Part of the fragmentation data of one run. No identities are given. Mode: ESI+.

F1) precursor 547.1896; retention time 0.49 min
{233.077, 11}; {337.104, 100};
{338.111, 16}; {370.508, 5}

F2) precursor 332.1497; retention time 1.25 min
{105.034, 81}; {106.038, 20};
{131.020, 5}; {149.059, 100};
{149.091, 9}; {150.061, 12};
{182.915, 6}; {194.033, 5};
{195.076, 6}; {209.113, 5};
{229.154, 9}; {242.982, 5};
{262.841, 7}; {264.892, 7}

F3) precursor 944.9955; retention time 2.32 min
{80.962, 18}; {164.925, 19};
{183.097, 37}; {233.075, 23};
{315.080, 13}; {451.489, 20};
{587.582, 13}; {674.664, 12};
{698.812, 10}; {728.437, 12};
{754.872, 11}; {771.988, 10};
{817.889, 12}; {944.992, 100}

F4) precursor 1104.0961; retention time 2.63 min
{181.086, 6}; {183.098, 100};
{184.103, 14}; {233.079, 19};
{267.101, 7}; {395.098, 6};
{666.736, 6}; {757.481, 8};
{812.908, 7}; {861.875, 6};
{918.458, 8}; {944.023, 11};
{966.628, 7}; {1029.528, 18}

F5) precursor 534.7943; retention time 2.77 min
{127.086, 46}; {155.082, 100};
{167.114, 26}; {195.112, 30};
{244.132, 28}; {252.135, 28};
{283.177, 28}; {337.110, 62};
{349.186, 35}; {360.699, 51};
{409.735, 27}; {457.760, 57};
{458.258, 56}; {534.789, 43}

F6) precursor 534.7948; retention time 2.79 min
{127.087, 22}; {155.082, 100};
{221.119, 10}; {244.127, 17};
{252.133, 21}; {337.107, 42};
{349.182, 30}; {360.708, 14};
{380.231, 18}; {409.225, 19};
{409.725, 14}; {457.757, 60};
{458.260, 22}; {477.279, 23}

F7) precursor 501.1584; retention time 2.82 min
{98.067, 10}; {127.083, 12};
{213.126, 34}; {223.084, 9};
{257.137, 10}; {283.154, 18};
{305.131, 12}; {310.176, 49};
{330.031, 15}; {333.936, 10};
{341.179, 11}; {407.222, 17};
{426.133, 9}; {501.157, 100}

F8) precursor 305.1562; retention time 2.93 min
{107.047, 6}; {110.113, 6};
{137.061, 22}; {149.055, 6};
{166.059, 6}; {187.103, 7};
{189.042, 13}; {190.947, 7};
{192.094, 7}; {199.046, 6};
{213.010, 7}; {225.062, 6};
{239.065, 12}; {305.156, 100}

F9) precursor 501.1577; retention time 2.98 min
{100.105, 4}; {112.995, 4};
{127.037, 5}; {167.028, 5};
{179.883, 4}; {181.045, 6};
{185.082, 8}; {195.076, 4};
{311.145, 5}; {312.074, 4};
{338.960, 5}; {369.120, 5};
{453.948, 4}; {501.155, 100}

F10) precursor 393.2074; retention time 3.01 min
{89.039, 10}; {163.073, 13};
{171.047, 12}; {183.063, 8};
{199.051, 8}; {215.035, 9};
{233.073, 9}; {241.002, 7};
{275.159, 8}; {276.048, 8};
{301.037, 8}; {301.956, 7};
{324.163, 8}; {393.209, 100}

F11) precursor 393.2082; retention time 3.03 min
{98.976, 8}; {110.973, 9};
{120.082, 14}; {131.004, 12};
{162.100, 10}; {167.068, 18};
{197.076, 8}; {203.079, 10};
{218.992, 7}; {243.069, 8};
{251.095, 9}; {267.108, 8};
{377.147, 10}; {393.210, 100}

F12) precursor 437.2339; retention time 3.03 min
{139.038, 9}; {169.036, 11};
{208.029, 10}; {209.075, 13};
{215.019, 11}; {219.017, 12};
{225.107, 9}; {235.058, 9};
{239.128, 9}; {254.065, 11};
{273.971, 10}; {298.033, 12};
{301.056, 12}; {437.235, 100}

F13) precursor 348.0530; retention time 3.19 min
{109.027, 6}; {123.042, 7};
{125.005, 15}; {135.038, 5};
{153.001, 21}; {170.000, 15};
{173.035, 6}; {193.065, 5};
{196.006, 100}; {197.009, 11};
{208.003, 7}; {227.078, 5};
{303.142, 6}; {348.051, 8}

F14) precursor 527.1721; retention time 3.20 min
{123.080, 6}; {237.042, 6};
{249.109, 5}; {263.084, 6};
{275.034, 7}; {281.129, 12};
{283.152, 12}; {291.073, 6};
{338.097, 7}; {366.156, 6};
{383.122, 6}; {426.175, 6};
{525.287, 100}; {527.175, 17}

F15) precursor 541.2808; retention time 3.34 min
{185.077, 5}; {250.986, 5};
{267.155, 10}; {281.136, 7};
{283.141, 10}; {301.108, 7};
{329.086, 8}; {330.970, 5};
{334.046, 4}; {479.189, 5};
{481.268, 6}; {523.277, 32};
{524.273, 10}; {541.278, 100}

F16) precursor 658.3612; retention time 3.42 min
{279.132, 94}; {280.138, 12};
{338.201, 5}; {386.726, 20};
{387.232, 12}; {435.250, 11};
{435.757, 5}; {481.294, 5};
{519.300, 12}; {519.803, 8};
{544.276, 8}; {578.338, 8};
{641.347, 7}; {658.360, 100}

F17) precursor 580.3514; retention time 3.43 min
{87.043, 12}; {193.077, 13};
{207.097, 21}; {265.142, 42};
{267.157, 43}; {337.107, 100};
{337.177, 11}; {338.107, 42};
{350.047, 12}; {365.135, 12};
{381.095, 10}; {422.717, 11};
{458.889, 15}; {525.306, 11}

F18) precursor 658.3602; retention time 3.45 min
{153.092, 6}; {182.076, 7};
{279.133, 100}; {365.130, 6};
{386.729, 19}; {387.234, 7};
{435.250, 20}; {481.286, 8};
{483.772, 9}; {484.275, 8};
{519.302, 14}; {519.799, 7};
{544.273, 8}; {658.359, 78}

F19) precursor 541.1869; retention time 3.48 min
{151.043, 14}; {185.043, 11};
{195.099, 11}; {268.167, 17};
{279.122, 12}; {283.124, 14};
{291.076, 14}; {329.086, 21};
{369.153, 15}; {479.186, 38};
{480.189, 11}; {481.163, 15};
{539.266, 72}; {541.187, 100}

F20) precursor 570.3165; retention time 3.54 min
{150.049, 3}; {181.050, 4};
{189.090, 5}; {214.120, 4};
{219.097, 9}; {247.050, 4};
{249.111, 50}; {250.116, 7};
{251.113, 4}; {309.168, 5};
{325.192, 4}; {372.009, 3};
{423.130, 6}; {570.316, 100}

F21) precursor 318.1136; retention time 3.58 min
{98.975, 41}; {105.034, 25};
{149.056, 29}; {150.064, 25};
{196.070, 23}; {225.082, 73};
{235.088, 27}; {243.090, 100};
{249.073, 35}; {255.064, 25};
{267.085, 37}; {268.103, 21};
{283.120, 25}; {285.094, 31}

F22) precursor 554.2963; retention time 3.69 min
{120.080, 27}; {219.149, 60};
{267.155, 100}; {268.161, 19};
{279.131, 58}; {280.134, 16};
{292.159, 26}; {318.685, 19};
{337.100, 18}; {376.184, 38};
{389.220, 49}; {390.223, 16};
{407.056, 17}; {473.244, 29}

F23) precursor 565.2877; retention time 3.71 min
{195.116, 22}; {219.151, 61};
{247.145, 20}; {267.156, 54};
{279.134, 44}; {292.167, 40};
{337.104, 50}; {365.138, 21};
{376.183, 30}; {389.213, 22};
{393.696, 33}; {442.218, 100};
{442.715, 27}; {443.221, 25}

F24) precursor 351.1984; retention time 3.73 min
{83.050, 6}; {114.035, 16};
{115.040, 7}; {149.057, 6};
{160.042, 100}; {160.989, 6};
{162.037, 12}; {191.081, 13};
{193.013, 6}; {273.027, 6};
{293.132, 8}; {329.122, 6};
{333.164, 7}; {349.176, 9}

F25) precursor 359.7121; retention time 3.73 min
{105.033, 38}; {133.094, 12};
{160.043, 12}; {163.074, 100};
{164.081, 12}; {177.125, 12};
{181.050, 13}; {203.049, 21};
{205.123, 12}; {239.906, 11};
{251.086, 12}; {325.125, 14};
{328.166, 12}; {337.170, 17}

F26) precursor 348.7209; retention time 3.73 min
{93.072, 11}; {114.039, 35};
{150.070, 13}; {153.053, 15};
{153.131, 13}; {160.044, 100};
{177.110, 13}; {181.048, 12};
{191.080, 15}; {203.053, 11};
{209.115, 11}; {210.114, 12};
{215.017, 19}; {237.072, 12}

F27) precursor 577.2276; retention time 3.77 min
{167.065, 3}; {201.096, 3};
{243.083, 4}; {263.119, 3};
{265.138, 12}; {275.088, 3};
{337.104, 27}; {338.109, 5};
{349.109, 6}; {365.133, 20};
{431.184, 5}; {445.181, 4};
{479.159, 4}; {577.225, 100}

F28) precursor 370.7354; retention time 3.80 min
{105.037, 17}; {142.086, 13};
{183.148, 61}; {184.150, 12};
{187.107, 47}; {197.014, 13};
{205.078, 13}; {211.145, 40};
{212.141, 11}; {218.130, 55};
{236.139, 100}; {237.144, 16};
{312.148, 24}; {326.967, 12}

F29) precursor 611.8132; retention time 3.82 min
{116.068, 33}; {295.151, 21};
{297.192, 91}; {325.184, 32};
{337.113, 23}; {393.200, 21};
{431.234, 22}; {441.725, 43};
{444.261, 35}; {472.255, 34};
{490.757, 28}; {554.289, 41};
{554.780, 34}; {611.815, 100}

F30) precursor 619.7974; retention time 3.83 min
{206.095, 5}; {307.157, 26};
{325.109, 6}; {337.099, 18};
{365.140, 11}; {383.199, 5};
{502.206, 7}; {517.192, 6};
{563.258, 7}; {571.270, 26};
{571.766, 11}; {611.817, 6};
{617.205, 6}; {619.802, 100}

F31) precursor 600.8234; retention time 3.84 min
{116.070, 67}; {205.084, 76};
{226.120, 30}; {285.157, 33};
{297.191, 52}; {325.186, 37};
{333.683, 100}; {382.210, 54};
{438.235, 31}; {444.257, 48};
{472.255, 64}; {473.253, 29};
{535.285, 30}; {569.310, 39}

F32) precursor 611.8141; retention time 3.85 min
{116.071, 21}; {281.156, 30};
{297.191, 32}; {325.188, 19};
{337.107, 33}; {365.134, 26};
{393.195, 28}; {441.723, 22};
{442.229, 21}; {444.256, 22};
{472.251, 32}; {554.281, 44};
{554.779, 39}; {611.812, 100}

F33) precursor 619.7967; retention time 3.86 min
{105.081, 8}; {307.154, 22};
{309.135, 9}; {337.107, 12};
{365.132, 16}; {375.137, 13};
{395.205, 9}; {461.550, 11};
{548.261, 11}; {548.756, 9};
{571.274, 22}; {571.755, 23};
{573.766, 9}; {619.795, 100}

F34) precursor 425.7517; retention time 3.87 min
{89.061, 82}; {133.083, 100};
{165.052, 40}; {166.092, 53};
{167.071, 90}; {177.112, 86};
{187.071, 32}; {221.135, 65};
{225.149, 37}; {233.107, 38};
{247.080, 37}; {283.175, 47};
{403.201, 37}; {424.183, 33}

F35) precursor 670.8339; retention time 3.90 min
{375.704, 12}; {376.181, 33};
{423.727, 20}; {424.235, 12};
{430.245, 28}; {434.720, 25};
{435.222, 16}; {458.241, 56};
{459.237, 23}; {473.239, 19};
{483.240, 12}; {483.748, 30};
{667.354, 20}; {670.833, 100}

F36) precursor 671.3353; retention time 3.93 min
{331.178, 26}; {375.198, 20};
{376.189, 40}; {423.736, 24};
{424.230, 45}; {430.241, 35};
{445.181, 20}; {458.238, 100};
{480.220, 17}; {483.250, 36};
{531.773, 32}; {532.275, 34};
{659.849, 20}; {671.337, 85}

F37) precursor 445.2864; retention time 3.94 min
{107.047, 17}; {133.085, 100};
{155.104, 13}; {175.096, 18};
{177.110, 55}; {221.135, 25};
{233.078, 33}; {239.120, 14};
{240.113, 17}; {245.069, 19};
{257.070, 20}; {263.077, 59};
{281.091, 14}; {425.225, 27}

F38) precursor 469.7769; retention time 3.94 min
{87.041, 34}; {133.084, 81};
{144.079, 36}; {175.095, 42};
{177.109, 86}; {222.142, 37};
{233.075, 45}; {261.110, 54};
{263.082, 100}; {279.117, 41};
{283.150, 55}; {328.159, 58};
{467.259, 63}; {468.224, 37}

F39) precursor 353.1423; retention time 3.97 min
{98.976, 10}; {107.049, 100};
{158.995, 42}; {177.005, 30};
{185.047, 19}; {207.034, 15};
{225.044, 26}; {229.089, 13};
{247.108, 14}; {268.095, 29};
{291.088, 70}; {309.096, 23};
{335.218, 29}; {351.176, 46}

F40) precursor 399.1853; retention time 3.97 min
{107.049, 7}; {191.075, 12};
{193.071, 27}; {211.088, 47};
{213.077, 11}; {229.092, 100};
{230.090, 26}; {245.067, 21};
{247.102, 99}; {248.104, 23};
{249.094, 8}; {263.081, 13};
{381.173, 18}; {399.180, 14}

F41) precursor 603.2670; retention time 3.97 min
{107.050, 15}; {227.061, 7};
{245.068, 36}; {263.079, 62};
{264.082, 7}; {268.095, 14};
{281.098, 7}; {337.108, 8};
{338.107, 7}; {365.129, 11};
{415.165, 100}; {416.167, 28};
{433.177, 7}; {601.153, 8}

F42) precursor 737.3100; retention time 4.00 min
{107.048, 6}; {187.109, 5};
{281.152, 8}; {337.105, 4};
{498.199, 100}; {498.700, 79};
{499.024, 5}; {499.204, 23};
{499.710, 5}; {501.215, 5};
{519.163, 4}; {578.563, 4};
{642.219, 4}; {735.215, 5}

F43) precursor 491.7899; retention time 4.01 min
{89.060, 26}; {107.051, 14};
{133.085, 100}; {144.074, 17};
{155.095, 11}; {175.095, 9};
{177.112, 55}; {221.136, 20};
{233.077, 10}; {261.115, 11};
{265.164, 9}; {281.132, 9};
{283.180, 10}; {483.767, 11}

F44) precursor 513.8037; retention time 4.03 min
{89.061, 69}; {107.048, 17};
{133.085, 97}; {144.075, 19};
{166.090, 20}; {177.111, 100};
{221.137, 50}; {265.162, 26};
{276.152, 30}; {283.171, 29};
{309.191, 22}; {343.093, 20};
{494.302, 19}; {511.234, 19}

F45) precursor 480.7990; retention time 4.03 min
{89.060, 17}; {107.051, 100};
{133.067, 28}; {133.085, 47};
{173.056, 15}; {177.108, 27};
{187.114, 66}; {233.082, 15};
{269.100, 15}; {281.152, 31};
{282.157, 17}; {301.071, 15};
{478.253, 18}; {479.246, 28}

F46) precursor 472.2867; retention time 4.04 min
{161.108, 9}; {164.043, 11};
{177.110, 11}; {221.152, 9};
{233.075, 54}; {260.155, 9};
{261.109, 100}; {262.110, 10};
{263.123, 79}; {265.140, 43};
{284.111, 11}; {301.085, 12};
{312.077, 10}; {337.136, 9}

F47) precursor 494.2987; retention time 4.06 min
{107.048, 50}; {133.064, 37};
{181.048, 97}; {185.080, 20};
{215.020, 26}; {249.041, 19};
{267.052, 62}; {281.066, 23};
{285.017, 19}; {285.063, 100};
{286.066, 22}; {303.030, 97};
{305.027, 26}; {388.109, 56}

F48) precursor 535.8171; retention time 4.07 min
{89.061, 26}; {133.085, 100};
{166.091, 19}; {177.111, 36};
{210.118, 11}; {233.076, 35};
{283.171, 14}; {309.191, 11};
{323.143, 41}; {323.184, 15};
{324.108, 29}; {325.157, 13};
{325.202, 42}; {327.137, 17}

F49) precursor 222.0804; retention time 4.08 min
{101.024, 6}; {105.033, 52};
{106.037, 4}; {147.051, 4};
{149.060, 8}; {163.024, 10};
{164.025, 5}; {165.060, 6};
{181.035, 22}; {183.029, 7};
{189.040, 7}; {199.044, 100};
{200.046, 26}; {201.040, 16}

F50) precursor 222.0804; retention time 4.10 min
{105.033, 79}; {106.038, 7};
{145.012, 4}; {147.051, 6};
{149.059, 17}; {163.022, 21};
{165.060, 4}; {181.034, 25};
{182.038, 6}; {189.039, 4};
{199.045, 100}; {200.044, 15};
{201.044, 23}; {207.049, 15}

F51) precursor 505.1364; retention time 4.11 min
{160.989, 12}; {179.001, 18};
{197.012, 32}; {215.021, 90};
{233.077, 7}; {249.043, 27};
{267.053, 75}; {268.055, 10};
{285.064, 100}; {286.065, 18};
{295.047, 72}; {295.150, 12};
{296.049, 10}; {313.058, 55}

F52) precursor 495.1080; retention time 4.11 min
{151.038, 20}; {179.002, 13};
{181.046, 12}; {197.012, 22};
{215.023, 68}; {233.032, 14};
{249.041, 22}; {267.053, 52};
{279.137, 12}; {285.016, 12};
{285.063, 100}; {286.063, 16};
{297.147, 14}; {303.029, 30}

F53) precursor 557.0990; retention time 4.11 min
{89.059, 6}; {133.086, 22};
{177.112, 12}; {215.022, 6};
{233.079, 7}; {249.041, 7};
{267.053, 36}; {283.173, 7};
{285.063, 43}; {286.065, 6};
{347.008, 50}; {348.013, 8};
{365.021, 100}; {366.028, 6}

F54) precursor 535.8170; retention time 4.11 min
{89.061, 24}; {105.033, 20};
{133.086, 80}; {149.061, 17};
{177.112, 100}; {233.074, 36};
{263.137, 24}; {265.162, 20};
{283.176, 19}; {323.141, 82};
{324.150, 18}; {325.123, 24};
{325.194, 51}; {328.042, 18}

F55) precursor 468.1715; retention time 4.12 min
{105.033, 7}; {206.049, 6};
{215.057, 6}; {233.075, 7};
{237.088, 4}; {258.082, 16};
{261.109, 11}; {267.053, 4};
{267.087, 13}; {273.095, 12};
{282.100, 13}; {285.063, 5};
{363.127, 100}; {364.128, 12}

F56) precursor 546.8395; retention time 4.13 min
{133.086, 8}; {177.109, 6};
{233.077, 13}; {335.180, 4};
{337.103, 100}; {338.107, 23};
{339.113, 5}

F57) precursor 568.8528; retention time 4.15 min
{89.060, 29}; {133.085, 100};
{134.092, 8}; {144.074, 10};
{177.112, 81}; {195.123, 21};
{219.125, 13}; {221.136, 20};
{265.162, 14}; {283.172, 28};
{341.116, 12}; {361.169, 10};
{363.124, 13}; {567.293, 9}

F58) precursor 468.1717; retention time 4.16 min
{233.077, 39}; {245.065, 12};
{247.080, 14}; {251.074, 14};
{258.084, 27}; {261.108, 100};
{267.036, 12}; {277.105, 14};
{282.103, 15}; {285.066, 37};
{309.061, 17}; {327.075, 17};
{363.126, 60}; {416.224, 13}

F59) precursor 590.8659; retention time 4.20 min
{89.059, 25}; {131.067, 15};
{133.087, 100}; {155.096, 17};
{166.091, 23}; {177.114, 56};
{178.116, 18}; {199.123, 18};
{221.137, 27}; {331.098, 18};
{337.106, 25}; {365.132, 23};
{519.587, 12}; {589.316, 16}

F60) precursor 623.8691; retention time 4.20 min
{107.049, 51}; {133.086, 100};
{134.090, 43}; {166.091, 27};
{177.113, 63}; {188.101, 29};
{210.115, 41}; {221.135, 40};
{233.081, 36}; {281.152, 36};
{283.175, 25}; {299.162, 26};
{622.031, 43}; {623.870, 41}

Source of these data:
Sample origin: Homo sapiens
Mass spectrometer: maXis
Study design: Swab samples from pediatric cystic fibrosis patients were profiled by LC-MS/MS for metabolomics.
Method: maXis LC-MS/MS
Clinical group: pediatric cystic fibrosis
Study: Pediatric CF samples
Tags: Cystic fibrosis, pediatric
MassIVE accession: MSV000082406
